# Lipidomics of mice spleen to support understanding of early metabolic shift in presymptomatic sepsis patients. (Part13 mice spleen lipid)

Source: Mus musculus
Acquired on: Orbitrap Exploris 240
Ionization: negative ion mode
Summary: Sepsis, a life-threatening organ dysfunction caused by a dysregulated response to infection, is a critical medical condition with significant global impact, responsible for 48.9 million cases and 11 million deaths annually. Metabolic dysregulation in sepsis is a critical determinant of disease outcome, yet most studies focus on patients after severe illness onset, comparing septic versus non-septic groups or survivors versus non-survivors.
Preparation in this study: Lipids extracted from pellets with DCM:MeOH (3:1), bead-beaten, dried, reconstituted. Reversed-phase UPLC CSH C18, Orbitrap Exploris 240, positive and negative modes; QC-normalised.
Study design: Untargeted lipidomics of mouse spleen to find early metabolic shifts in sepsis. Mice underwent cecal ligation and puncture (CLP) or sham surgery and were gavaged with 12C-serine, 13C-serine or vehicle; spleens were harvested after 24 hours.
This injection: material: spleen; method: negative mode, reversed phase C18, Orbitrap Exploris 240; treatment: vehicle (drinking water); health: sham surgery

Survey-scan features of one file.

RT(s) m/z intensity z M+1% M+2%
177 689.138 4.0e5 1 55 55
177 738.081 4.0e5 - - -
177 797.027 3.7e5 - - -
177 774.990 3.4e5 - - -
177 822.064 3.2e5 1 64 -
177 739.082 3.2e5 - - -
177 320.886 2.2e5 - - -
177 755.038 2.2e5 - - -
177 744.091 2.0e5 - - -
177 812.033 1.8e5 - - -
177 1278.224 6.2e5 1 46 -
177 750.041 3.2e5 1 62 -
177 741.135 2.9e5 - - -
177 740.078 2.7e5 - - -
177 1271.231 2.3e5 - - -
178 775.104 7.0e5 - - -
178 732.023 4.3e5 - - -
178 570.846 2.8e5 - - -
178 752.081 2.8e5 1 47 -
178 672.149 2.7e5 - - -
179 795.030 4.8e5 - - -
179 804.059 4.2e5 1 71 -
179 796.028 5.8e5 - - -
179 767.154 3.0e5 - - -
179 767.053 2.7e5 - - -
179 743.053 2.4e5 - - -
180 991.418 5.2e5 1 67 -
180 655.067 3.2e5 - - -
180 656.068 2.2e5 - - -
180 729.996 1.7e5 - - -
181 518.142 9.1e5 1 28 94
181 745.115 8.2e5 1 68 60
181 954.281 3.6e5 1 80 99
181 631.077 3.0e5 1 56 54
181 964.309 2.7e5 1 58 53
181 936.357 1.8e5 1 85 -
181 657.067 1.6e5 - - -
181 473.270 9.3e5 1 23 -
181 486.159 3.8e5 1 31 -
181 505.172 3.6e5 1 17 29
181 507.121 2.6e5 1 50 -
181 522.137 2.6e5 - - -
181 570.210 1.9e5 - - -
181 457.298 1.7e5 - - -
182 502.223 8.2e5 1 28 -
182 505.051 5.2e5 1 37 31
182 445.275 4.1e5 1 21 -
182 791.123 2.9e5 1 60 -
182 393.278 2.7e5 1 26 -
182 480.170 2.2e5 - - -
183 421.226 4.7e5 1 29 -
183 355.158 4.5e5 1 30 -
183 461.116 3.6e5 1 42 -
183 374.132 3.3e5 1 31 42
183 476.085 2.6e5 1 29 69
183 467.190 2.3e5 1 28 -
183 255.233 2.0e5 - - -
183 277.184 1.7e5 - - -
183 416.074 1.2e6 1 20 98
183 426.103 4.6e5 1 18 65
183 420.068 3.5e5 - - -
183 299.026 3.1e5 1 26 -
183 417.207 2.9e5 1 19 -
183 594.396 2.7e5 1 52 -
183 440.155 2.0e5 - - -
185 384.161 3.1e5 1 29 -
185 219.892 1.9e5 - - -
185 221.889 1.7e5 - - -
185 207.837 2.3e5 - - -
185 205.840 2.0e5 - - -
186 744.047 1.2e6 1 60 74
186 734.018 9.5e5 1 53 97
186 219.845 4.0e5 - - -
186 738.013 3.6e5 1 43 35
186 221.842 2.7e5 - - -
187 210.950 5.1e5 - - -
187 493.242 3.0e5 1 31 -
187 215.868 1.9e5 - - -
187 709.095 1.9e5 - - -
187 299.002 1.8e5 - - -
187 502.137 1.6e5 - - -
187 596.102 1.4e6 - - -
187 522.136 5.7e5 - - -
187 486.159 3.7e5 - - -
187 480.170 2.1e5 - - -
187 505.172 1.6e5 - - -
188 745.118 1.4e6 1 72 59
188 655.068 8.4e5 1 59 51
189 717.105 4.5e5 1 68 43
189 808.573 9.5e5 1 52 18
189 277.184 6.3e5 1 15 -
189 632.181 4.5e5 1 31 -
189 291.200 4.4e5 1 18 -
189 772.453 3.4e5 1 53 -
189 445.275 3.2e5 1 31 -
189 378.918 2.6e5 - - -
189 1081.904 2.5e5 1 56 -
189 762.424 1.6e5 - - -
189 603.228 1.6e5 1 38 -
190 304.914 1.5e6 - - -
190 339.200 1.3e6 1 24 5
190 791.583 1.0e6 1 43 13
190 297.153 9.7e5 1 17 6
190 502.223 9.7e5 1 33 -
190 281.248 7.0e5 1 20 -
190 457.226 6.6e5 1 32 -
190 265.148 6.3e5 1 10 -
190 403.306 5.6e5 1 25 -
190 731.066 5.0e5 1 53 58
190 570.210 4.3e5 1 30 -
190 700.168 3.7e5 1 33 -
190 523.252 3.4e5 1 22 -
190 739.567 3.4e5 1 46 -
190 293.179 3.4e5 - - -
190 305.216 3.2e5 - - -
190 309.174 3.2e5 1 18 -
190 372.901 3.2e5 - - -
190 790.586 3.2e5 - - -
190 248.900 3.1e5 - - -
190 249.978 3.0e5 - - -
190 843.488 2.9e5 - - -
190 381.174 2.9e5 1 29 -
190 1470.183 2.5e5 1 110 48
190 353.200 2.4e5 - - -
190 781.556 2.1e5 1 56 45
190 841.488 2.0e5 1 62 -
190 780.520 2.0e5 - - -
190 377.273 1.8e5 - - -
190 821.115 1.8e5 1 61 54
190 337.205 1.7e5 - - -
190 840.488 1.6e5 - - -
190 310.870 1.6e5 - - -
190 609.152 1.6e5 - - -
191 288.936 3.9e5 1 17 -
191 457.297 2.9e5 1 27 -
191 310.931 2.7e5 - - -
191 541.257 2.4e5 1 35 -
191 807.576 2.4e5 - - -
191 677.139 1.9e5 - - -
191 316.887 1.6e5 - - -
191 625.166 1.6e5 - - -
191 371.066 5.1e5 1 25 14
191 597.079 4.7e5 1 58 42
191 235.926 3.5e5 - - -
191 859.459 2.0e5 1 57 66
192 492.195 6.4e5 1 26 33
192 299.026 4.3e5 1 25 14
192 519.104 1.9e5 - - -
192 857.461 1.6e5 - - -
193 486.159 3.2e5 - - -
193 505.172 2.3e5 - - -
193 480.170 2.1e5 - - -
193 522.135 6.9e5 1 28 -
193 541.148 2.5e5 - - -
193 785.092 2.1e5 1 64 -
193 516.147 2.0e5 - - -
193 631.077 1.8e5 1 54 -
193 444.087 1.6e5 - - -
193 442.090 1.6e5 - - -
194 694.090 4.1e5 - - -
194 754.075 3.2e5 - - -
195 567.088 8.4e5 1 58 42
195 684.060 8.1e5 - - -
195 676.027 5.3e5 1 32 -
195 637.132 2.0e5 - - -
195 674.128 1.5e6 1 61 41
195 682.097 1.4e6 1 64 28
195 735.995 1.2e6 - - -
195 1225.270 8.6e5 - - -
195 463.095 7.2e5 1 31 -
195 1224.272 6.6e5 - - -
195 593.122 4.1e5 - - -
195 201.071 2.9e5 - - -
195 594.123 2.7e5 - - -
196 737.993 1.1e6 1 51 51
196 1200.191 4.6e5 1 96 74
196 600.129 3.6e5 1 32 -
196 227.496 1.7e5 - - -
196 294.885 1.6e5 - - -
196 203.087 1.1e6 - - -
196 1124.187 1.1e6 1 97 98
196 607.137 9.3e5 1 53 38
196 598.130 8.3e5 - - -
196 599.131 5.4e5 - - -
196 623.109 4.7e5 1 58 59
196 625.030 4.3e5 1 47 58
196 203.074 4.0e5 - - -
196 491.090 4.0e5 - - -
196 658.004 3.5e5 1 67 -
196 606.140 3.4e5 - - -
196 719.092 2.7e5 - - -
196 618.057 2.5e5 - - -
196 628.029 2.1e5 - - -
196 697.047 1.7e5 - - -
197 649.130 9.5e5 - - -
197 668.033 8.4e5 1 49 -
197 693.034 7.4e5 1 43 32
197 650.132 6.9e5 - - -
197 720.010 6.4e5 1 58 63
197 683.006 5.1e5 1 51 59
197 748.045 4.1e5 1 48 -
197 730.039 4.0e5 1 61 64
197 678.061 4.0e5 1 55 -
197 848.059 2.6e5 - - -
198 850.056 2.1e5 - - -
198 829.132 2.0e5 - - -
198 695.110 2.0e5 - - -
198 736.016 6.1e5 1 47 -
198 746.045 5.0e5 - - -
198 880.010 1.6e5 - - -
198 861.088 1.6e5 - - -
200 745.117 4.0e5 - - -
200 493.242 3.4e5 1 34 -
200 746.117 3.2e5 1 76 31
200 221.025 3.0e5 - - -
200 655.067 1.8e5 - - -
200 229.874 1.7e5 - - -
200 224.027 1.6e5 - - -
200 225.897 1.6e5 - - -
200 731.065 1.5e6 1 63 53
200 219.845 6.9e5 - - -
200 210.950 6.4e5 - - -
200 821.115 5.8e5 1 80 70
200 221.842 5.4e5 - - -
200 256.955 5.3e5 - - -
200 297.047 4.5e5 - - -
200 803.105 2.8e5 - - -
200 215.868 2.7e5 - - -
200 804.105 2.5e5 1 73 40
200 502.137 2.3e5 1 32 -
200 299.002 2.2e5 - - -
200 257.819 1.8e5 - - -
200 255.822 1.8e5 - - -
201 785.092 1.0e6 1 62 -
201 641.107 1.0e6 1 56 37
201 707.075 3.7e5 1 47 62
201 935.108 2.5e5 1 72 68
201 217.865 2.1e5 - - -
201 757.076 1.7e5 1 60 56
201 229.921 1.7e5 - - -
201 734.099 1.7e5 1 72 45
202 797.961 6.3e5 1 48 36
202 787.068 4.9e5 1 74 71
202 795.963 4.7e5 1 69 -
202 805.992 4.4e5 1 65 92
202 833.073 1.7e5 1 69 53
203 261.892 1.6e5 - - -
206 621.111 1.1e6 1 43 28
206 640.036 5.6e5 1 47 68
206 630.007 5.2e5 1 55 96
206 634.002 2.0e5 - - -
206 581.140 4.5e5 - - -
206 754.071 4.0e5 1 68 -
207 734.018 6.4e5 1 63 -
207 297.047 3.0e5 - - -
207 770.033 2.8e5 1 69 -
207 365.883 1.7e5 - - -
208 203.087 7.5e5 - - -
208 795.088 3.3e5 1 43 28
208 814.012 3.2e5 1 52 46
208 703.023 3.0e5 - - -
208 806.038 2.9e5 1 58 -
208 1275.197 2.6e5 - - -
208 700.020 2.4e5 - - -
208 743.141 2.1e5 - - -
208 770.106 2.1e5 - - -
208 571.084 2.1e5 - - -
208 201.071 2.0e5 - - -
208 741.152 1.6e5 - - -
208 593.122 9.9e5 1 51 22
208 759.003 7.7e5 1 57 77
208 744.036 7.0e5 1 72 -
208 589.070 5.6e5 - - -
208 590.070 3.8e5 1 49 -
208 699.107 3.5e5 1 52 72
208 701.025 3.3e5 - - -
208 639.127 3.3e5 - - -
208 771.110 3.3e5 1 41 29
208 641.104 3.1e5 1 45 35
208 1225.274 3.0e5 - - -
208 203.074 2.9e5 - - -
208 670.116 2.9e5 - - -
208 773.970 2.8e5 1 51 44
208 796.009 2.7e5 1 52 87
208 702.026 2.7e5 - - -
208 595.100 2.7e5 - - -
208 640.128 2.5e5 - - -
208 717.105 2.5e5 - - -
208 1224.270 2.4e5 - - -
208 760.079 2.3e5 1 45 63
208 596.101 2.3e5 - - -
208 696.148 2.3e5 - - -
208 719.966 2.0e5 1 57 85
208 777.084 2.0e5 - - -
208 771.974 1.9e5 - - -
208 597.101 1.9e5 - - -
208 778.085 1.8e5 1 66 -
208 1274.197 1.7e5 - - -
208 838.058 1.7e5 1 61 -
209 769.033 5.1e5 - - -
209 683.135 2.4e5 1 60 73
209 824.041 2.0e5 1 81 -
209 449.043 1.7e5 - - -
209 712.069 1.7e5 - - -
212 741.062 1.2e6 1 63 56
212 785.092 9.7e5 1 72 47
212 759.987 9.7e5 1 71 84
212 707.076 9.2e5 1 61 76
212 797.962 7.8e5 1 50 41
212 795.963 5.9e5 1 68 -
212 770.017 3.5e5 1 65 42
212 717.104 3.2e5 1 65 50
212 734.096 2.2e5 1 63 55
212 603.326 2.1e5 1 44 -
213 341.049 2.3e5 - - -
215 681.078 9.4e5 1 57 38
215 689.974 5.2e5 1 58 98
215 700.002 5.0e5 1 59 67
215 693.969 2.0e5 1 41 19
215 714.055 1.8e5 1 53 60
215 710.031 1.6e5 1 45 37
215 207.837 4.0e5 - - -
215 744.051 3.0e5 1 60 -
216 727.123 1.6e5 - - -
218 621.111 6.2e5 1 45 30
218 205.840 3.9e5 - - -
218 630.007 3.6e5 1 45 90
218 640.036 3.6e5 1 43 51
219 804.013 1.6e5 1 66 76
221 257.819 1.6e5 - - -
221 261.892 1.6e5 - - -
222 791.487 2.1e5 - - -
223 846.010 9.6e5 - - -
223 538.411 5.0e5 - - -
223 832.044 4.1e5 - - -
224 804.138 7.4e5 - - -
224 203.074 7.2e5 - - -
224 850.123 3.3e5 - - -
225 865.502 1.1e6 1 51 -
225 299.044 8.9e5 - - -
225 521.081 5.2e5 - - -
225 391.091 4.9e5 - - -
225 771.146 3.8e5 - - -
225 812.101 3.7e5 - - -
225 773.068 3.0e5 - - -
225 508.876 2.9e5 - - -
225 522.081 2.9e5 - - -
225 815.031 2.4e5 - - -
225 746.167 1.2e6 1 66 56
225 298.047 1.2e6 - - -
225 754.178 8.4e5 - - -
225 709.170 8.2e5 1 58 37
225 763.157 7.6e5 1 48 49
225 507.121 6.2e5 1 52 -
225 813.100 5.3e5 1 58 -
225 834.043 4.5e5 - - -
225 731.067 4.3e5 - - -
225 896.081 4.2e5 - - -
225 317.072 4.0e5 - - -
225 431.104 3.9e5 - - -
225 227.496 3.9e5 - - -
225 773.185 3.8e5 - - -
225 655.159 3.6e5 - - -
225 745.118 3.6e5 - - -
225 816.070 3.5e5 - - -
225 732.066 3.5e5 - - -
225 461.116 3.2e5 - - -
225 790.175 3.2e5 - - -
225 898.081 2.7e5 - - -
225 433.102 2.6e5 - - -
226 849.122 5.5e5 - - -
226 201.071 5.2e5 - - -
226 783.097 5.2e5 1 79 52
226 851.123 3.7e5 - - -
226 867.127 3.1e5 1 86 -
226 815.152 2.6e5 - - -
227 841.173 5.7e5 1 58 -
227 445.084 5.5e5 1 44 -
227 878.078 4.2e5 1 81 -
227 565.109 3.8e5 - - -
227 773.142 2.7e5 - - -
227 357.014 1.2e6 1 27 19
227 443.247 1.0e6 1 34 -
227 847.011 5.8e5 - - -
228 822.062 1.3e6 1 41 17
228 645.130 8.1e5 1 56 70
228 868.048 6.7e5 1 52 74
228 844.013 6.4e5 - - -
228 1347.242 3.5e5 1 70 56
228 806.044 3.1e5 1 63 -
228 1346.243 2.1e5 - - -
228 841.071 1.8e5 - - -
228 842.070 1.8e5 - - -
228 805.138 1.7e5 - - -
229 754.075 7.0e5 1 70 48
229 848.008 5.7e5 1 61 42
229 831.044 4.6e5 1 83 97
229 483.348 3.3e5 - - -
229 897.081 1.7e5 - - -
229 744.047 1.2e6 1 70 74
